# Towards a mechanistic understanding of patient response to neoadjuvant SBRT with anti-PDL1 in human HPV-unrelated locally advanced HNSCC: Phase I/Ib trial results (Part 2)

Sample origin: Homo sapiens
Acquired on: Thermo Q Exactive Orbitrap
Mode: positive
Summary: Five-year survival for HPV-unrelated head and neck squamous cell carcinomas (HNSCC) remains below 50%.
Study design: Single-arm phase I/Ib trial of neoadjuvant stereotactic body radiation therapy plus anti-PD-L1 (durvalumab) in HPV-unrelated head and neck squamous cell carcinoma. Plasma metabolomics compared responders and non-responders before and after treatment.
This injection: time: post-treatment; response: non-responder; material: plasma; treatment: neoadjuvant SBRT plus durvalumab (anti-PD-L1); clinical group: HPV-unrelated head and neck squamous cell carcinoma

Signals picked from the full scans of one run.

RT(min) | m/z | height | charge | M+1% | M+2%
1.88 | 410.080 | 1.1e5 | - | - | -
1.88 | 167.107 | 1.1e5 | - | - | -
1.88 | 85.067 | 1.1e5 | - | - | -
1.88 | 194.154 | 1.0e5 | - | - | -
1.88 | 360.274 | 9.6e4 | - | - | -
1.88 | 153.091 | 9.5e4 | - | - | -
1.88 | 223.169 | 9.0e4 | - | - | -
1.88 | 338.971 | 8.8e4 | - | - | -
1.88 | 407.748 | 8.1e4 | - | - | -
1.88 | 122.096 | 8.1e4 | - | - | -
1.88 | 195.020 | 7.5e4 | - | - | -
1.88 | 311.162 | 7.2e4 | - | - | -
1.88 | 159.986 | 7.2e4 | - | - | -
1.88 | 239.164 | 7.1e4 | - | - | -
1.88 | 228.196 | 7.1e4 | - | - | -
1.88 | 103.086 | 7.0e4 | - | - | -
1.88 | 136.112 | 6.6e4 | - | - | -
1.88 | 228.030 | 6.4e4 | - | - | -
1.88 | 483.327 | 6.2e4 | - | - | -
1.88 | 98.079 | 6.1e4 | - | - | -
1.88 | 186.149 | 6.0e4 | - | - | -
1.88 | 136.062 | 6.0e4 | - | - | -
1.88 | 226.180 | 6.0e4 | - | - | -
1.88 | 366.020 | 5.9e4 | - | - | -
1.88 | 380.995 | 5.7e4 | - | - | -
1.88 | 289.062 | 5.5e4 | - | - | -
1.88 | 484.980 | 5.2e4 | - | - | -
1.88 | 382.271 | 4.9e4 | - | - | -
1.88 | 249.032 | 4.8e4 | - | - | -
1.88 | 82.998 | 4.2e4 | - | - | -
1.88 | 184.013 | 4.2e4 | - | - | -
1.88 | 408.084 | 2.7e5 | - | - | -
1.88 | 113.517 | 2.5e5 | - | - | -
1.88 | 114.516 | 1.3e5 | - | - | -
1.88 | 340.248 | 1.0e5 | - | - | -
1.88 | 232.985 | 9.3e4 | - | - | -
1.89 | 176.070 | 1.0e5 | - | - | -
1.89 | 551.050 | 6.4e4 | - | - | -
1.89 | 206.048 | 5.1e4 | - | - | -
1.89 | 208.015 | 4.0e5 | - | - | -
1.89 | 336.063 | 3.4e5 | - | - | -
1.89 | 185.114 | 2.7e5 | - | - | -
1.89 | 369.018 | 2.3e5 | - | - | -
1.89 | 223.074 | 2.0e5 | - | - | -
1.89 | 209.013 | 1.9e5 | - | - | -
1.89 | 401.263 | 1.5e5 | 2 | 59 | -
1.89 | 380.255 | 1.5e5 | 1 | 27 | -
1.89 | 121.966 | 1.4e5 | - | - | -
1.89 | 212.164 | 1.3e5 | - | - | -
1.89 | 130.086 | 1.1e5 | - | - | -
1.89 | 180.159 | 1.0e5 | - | - | -
1.89 | 164.136 | 9.7e4 | - | - | -
1.89 | 338.060 | 9.5e4 | - | - | -
1.89 | 330.263 | 8.9e4 | - | - | -
1.89 | 331.675 | 7.7e4 | - | - | -
1.89 | 328.989 | 7.0e4 | - | - | -
1.89 | 132.055 | 6.7e4 | - | - | -
1.89 | 216.986 | 6.4e4 | - | - | -
1.89 | 424.160 | 6.4e4 | - | - | -
1.89 | 408.747 | 6.2e4 | - | - | -
1.89 | 165.991 | 5.6e4 | - | - | -
1.89 | 221.153 | 5.2e4 | - | - | -
1.89 | 235.169 | 4.6e4 | - | - | -
1.89 | 115.076 | 4.2e4 | - | - | -
1.90 | 526.376 | 1.8e5 | - | - | -
1.90 | 370.015 | 1.6e5 | - | - | -
1.90 | 626.353 | 1.1e5 | 1 | 39 | -
1.90 | 299.269 | 8.4e4 | - | - | -
1.90 | 118.527 | 8.1e4 | - | - | -
1.90 | 572.371 | 7.7e4 | - | - | -
1.90 | 123.964 | 5.4e4 | - | - | -
1.90 | 365.997 | 4.5e4 | - | - | -
1.90 | 211.132 | 3.2e4 | - | - | -
1.90 | 240.232 | 2.1e5 | - | - | -
1.90 | 271.274 | 1.6e5 | - | - | -
1.90 | 120.025 | 1.3e5 | - | - | -
1.90 | 400.764 | 1.3e5 | - | - | -
1.91 | 318.300 | 9.7e4 | - | - | -
1.91 | 363.216 | 3.7e5 | - | - | -
1.91 | 242.230 | 3.2e5 | - | - | -
1.91 | 211.169 | 9.0e4 | - | - | -
1.91 | 302.214 | 8.1e4 | - | - | -
1.91 | 361.200 | 5.5e4 | - | - | -
1.91 | 233.914 | 4.1e4 | - | - | -
1.92 | 285.289 | 3.1e5 | - | - | -
1.92 | 74.096 | 3.0e5 | - | - | -
1.92 | 482.323 | 2.7e5 | - | - | -
1.92 | 160.996 | 2.4e5 | - | - | -
1.92 | 105.042 | 2.0e5 | - | - | -
1.92 | 272.258 | 1.5e5 | - | - | -
1.92 | 140.011 | 1.5e5 | - | - | -
1.92 | 98.984 | 1.5e5 | - | - | -
1.92 | 186.131 | 1.3e5 | - | - | -
1.92 | 171.993 | 1.2e5 | - | - | -
1.92 | 701.558 | 1.2e5 | - | - | -
1.92 | 761.579 | 1.2e5 | - | - | -
1.92 | 131.962 | 1.1e5 | - | - | -
1.92 | 102.066 | 1.1e5 | - | - | -
1.92 | 343.285 | 1.1e5 | - | - | -
1.92 | 386.290 | 1.0e5 | - | - | -
